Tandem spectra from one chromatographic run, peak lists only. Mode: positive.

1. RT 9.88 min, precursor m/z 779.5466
[184.0733]=17
[779.5476]=100

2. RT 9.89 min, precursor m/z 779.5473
[184.0727]=9
[779.5471]=100

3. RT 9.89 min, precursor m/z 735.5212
[184.0745]=4
[735.5225]=100

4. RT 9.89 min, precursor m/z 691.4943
[133.0836]=3
[691.4947]=100

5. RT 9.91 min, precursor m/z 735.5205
[184.0739]=2
[735.5211]=100

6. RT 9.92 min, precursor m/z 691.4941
[133.0857]=3
[691.4945]=100

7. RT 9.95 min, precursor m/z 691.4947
[691.3715]=2
[691.4949]=100

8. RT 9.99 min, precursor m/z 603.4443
[601.3878]=2
[603.4445]=100

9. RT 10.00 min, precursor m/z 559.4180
[559.4181]=100

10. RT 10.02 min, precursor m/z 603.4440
[133.0894]=1
[603.4443]=100

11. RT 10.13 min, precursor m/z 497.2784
[385.1517]=8
[441.2159]=36
[442.2237]=9
[457.3300]=10
[495.3333]=11
[497.2777]=100

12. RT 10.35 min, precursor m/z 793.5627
[793.5632]=100

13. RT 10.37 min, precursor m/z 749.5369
[608.4768]=3
[749.5360]=100

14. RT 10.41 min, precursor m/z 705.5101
[184.0737]=5
[309.2813]=3
[705.5098]=100

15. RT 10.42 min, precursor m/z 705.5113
[184.0726]=6
[309.2801]=4
[705.5102]=100

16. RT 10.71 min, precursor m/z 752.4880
[133.0871]=4
[144.0746]=8
[166.0903]=5
[177.1108]=4
[752.4886]=100

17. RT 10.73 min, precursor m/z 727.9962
[133.0861]=85
[144.0757]=57
[166.0891]=100
[177.1115]=79
[377.2140]=72

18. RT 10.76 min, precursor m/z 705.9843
[133.0883]=77
[144.0764]=64
[166.0895]=59
[177.1133]=82
[184.0741]=65
[309.2810]=41
[323.2573]=47
[377.2191]=49
[421.2456]=43
[703.4911]=100

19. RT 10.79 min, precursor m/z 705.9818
[133.0863]=12
[166.0878]=10
[177.1129]=25
[184.0732]=25
[188.1035]=12
[232.1294]=10
[309.2776]=10
[377.2155]=12
[703.4943]=100

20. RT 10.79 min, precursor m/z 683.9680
[133.0845]=99
[144.0728]=74
[166.0886]=100
[177.1106]=60
[221.1352]=42
[311.2950]=40
[377.2089]=50
[421.2359]=43

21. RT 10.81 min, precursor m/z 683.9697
[133.0856]=69
[144.0771]=100
[166.0921]=47
[177.1112]=72
[283.2616]=43
[311.2935]=94
[325.2770]=31
[333.1882]=44

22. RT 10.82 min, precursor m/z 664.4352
[133.0835]=7
[177.1121]=4
[188.1006]=4
[255.2345]=4
[377.2190]=4
[661.4797]=7
[664.4342]=100

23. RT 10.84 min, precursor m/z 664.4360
[133.0854]=3
[144.0767]=5
[166.0883]=3
[177.1111]=2
[283.2606]=3
[333.1971]=3
[377.2122]=3
[661.4800]=3
[664.4354]=100

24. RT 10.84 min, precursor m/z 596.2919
[497.2835]=4
[596.2914]=100

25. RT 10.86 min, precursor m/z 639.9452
[133.0870]=51
[144.0760]=100
[166.0888]=22
[177.1108]=33
[188.1042]=47
[253.2132]=30
[283.2630]=40
[375.2031]=23
[377.2139]=23
[421.2411]=32

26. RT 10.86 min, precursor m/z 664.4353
[133.0832]=5
[421.2323]=6
[664.4350]=100

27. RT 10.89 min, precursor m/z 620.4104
[133.0864]=4
[144.0787]=6
[166.0895]=3
[188.1010]=3
[221.1361]=3
[377.2155]=3
[617.4481]=3
[620.4109]=100

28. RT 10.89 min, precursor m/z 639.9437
[133.0850]=84
[144.0764]=55
[177.1106]=100
[188.1023]=54
[221.1385]=71
[283.2661]=47

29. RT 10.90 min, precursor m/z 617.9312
[133.0846]=67
[144.0769]=43
[166.0903]=71
[177.1116]=54
[221.1376]=32
[457.3095]=24
[615.4413]=100

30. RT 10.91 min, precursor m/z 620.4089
[133.0866]=4
[144.0756]=9
[177.1111]=3
[620.4089]=100

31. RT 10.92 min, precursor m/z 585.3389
[141.1294]=4
[189.0157]=17
[199.1689]=100
[200.1722]=8
[239.1602]=5
[387.1783]=64
[388.1808]=15
[585.3394]=50

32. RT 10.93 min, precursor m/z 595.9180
[133.0849]=38
[144.0767]=61
[177.1112]=86
[325.1236]=100
[377.2037]=53
[461.2528]=44
[463.2552]=57

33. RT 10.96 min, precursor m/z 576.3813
[133.0863]=9
[144.0750]=4
[166.0891]=5
[177.1136]=6
[377.2114]=3
[576.3812]=100

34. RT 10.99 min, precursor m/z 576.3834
[133.0857]=7
[166.0895]=7
[177.1128]=6
[439.2616]=9
[569.3008]=6
[576.3824]=100

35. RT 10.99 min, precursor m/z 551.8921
[133.0866]=87
[144.0754]=95
[166.0893]=100
[177.1104]=99
[188.1017]=61
[311.2939]=74

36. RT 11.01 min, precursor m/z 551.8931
[133.0859]=99
[144.0777]=52
[166.0895]=54
[177.1127]=100
[188.1056]=55
[283.2755]=71

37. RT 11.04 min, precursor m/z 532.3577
[133.0865]=5
[144.0754]=4
[177.1093]=5
[221.1400]=4
[333.1862]=4
[525.2837]=4
[532.3586]=100

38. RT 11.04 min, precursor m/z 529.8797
[133.0849]=64
[144.0755]=98
[166.0885]=100
[177.1138]=89

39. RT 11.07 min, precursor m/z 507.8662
[133.0852]=100
[144.0772]=64
[166.0883]=97
[177.1110]=84
[481.2694]=77

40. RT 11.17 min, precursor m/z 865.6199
[865.6194]=100

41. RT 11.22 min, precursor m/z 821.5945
[821.5954]=100

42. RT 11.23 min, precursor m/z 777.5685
[184.0755]=3
[777.5671]=100

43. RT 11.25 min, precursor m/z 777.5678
[133.0869]=2
[184.0729]=4
[777.5672]=100

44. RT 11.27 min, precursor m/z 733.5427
[281.2457]=1
[733.5424]=100

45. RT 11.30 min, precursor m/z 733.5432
[184.0755]=3
[733.5426]=100

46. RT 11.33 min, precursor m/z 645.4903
[644.5865]=1
[645.4917]=100

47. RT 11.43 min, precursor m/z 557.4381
[555.4246]=2
[557.4383]=100

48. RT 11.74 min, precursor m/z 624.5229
[236.2367]=25
[255.2304]=13
[264.2680]=18
[269.2470]=29
[283.2640]=33
[284.2697]=12
[583.3438]=12
[584.3312]=11
[624.5223]=100

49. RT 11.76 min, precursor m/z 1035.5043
[280.1442]=9
[281.1489]=3
[366.1819]=8
[367.1839]=5
[1035.5045]=100

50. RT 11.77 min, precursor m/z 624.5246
[236.2371]=19
[255.2319]=17
[269.2461]=34
[283.2621]=37
[624.5240]=100

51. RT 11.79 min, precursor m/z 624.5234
[236.2334]=18
[255.2342]=12
[264.2625]=10
[269.2426]=35
[283.2615]=34
[309.2762]=15
[624.5229]=100

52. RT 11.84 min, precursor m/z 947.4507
[280.1447]=3
[281.1470]=3
[367.1812]=3
[947.4534]=100

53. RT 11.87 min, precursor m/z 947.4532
[280.1432]=2
[281.1488]=2
[366.1811]=3
[367.1835]=2
[368.1863]=1
[455.2342]=1
[499.2582]=1
[947.4543]=100

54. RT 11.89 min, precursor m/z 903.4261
[280.1425]=3
[281.1471]=1
[366.1754]=1
[367.1862]=1
[903.4277]=100

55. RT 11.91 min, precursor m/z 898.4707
[280.1443]=87
[281.1466]=25
[310.1206]=8
[366.1802]=100
[367.1833]=25
[454.2368]=9
[498.2585]=7
[825.3917]=8
[881.4385]=24
[882.4526]=17

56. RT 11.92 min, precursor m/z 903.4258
[280.1436]=2
[281.1471]=2
[366.1804]=2
[367.1854]=1
[903.4275]=100

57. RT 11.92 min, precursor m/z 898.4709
[280.1448]=100
[281.1473]=15
[310.1187]=14
[322.1548]=8
[366.1811]=89
[367.1826]=20
[454.2329]=5
[560.2949]=5
[881.4448]=18
[882.4416]=10

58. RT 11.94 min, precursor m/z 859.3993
[366.1868]=1
[859.3994]=100

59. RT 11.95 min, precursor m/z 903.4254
[903.4257]=100

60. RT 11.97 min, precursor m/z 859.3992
[859.3993]=100

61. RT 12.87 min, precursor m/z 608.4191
[283.2624]=16
[608.4200]=100

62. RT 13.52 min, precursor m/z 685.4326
[685.4330]=100

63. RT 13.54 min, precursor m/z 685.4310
[685.4310]=100

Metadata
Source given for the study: Homo sapiens
Acquired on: maXis
Preparation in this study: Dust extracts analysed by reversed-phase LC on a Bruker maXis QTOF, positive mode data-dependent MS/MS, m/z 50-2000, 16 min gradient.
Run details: material: child mattress dust; health: asthma
Data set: Mattress Dust
Repository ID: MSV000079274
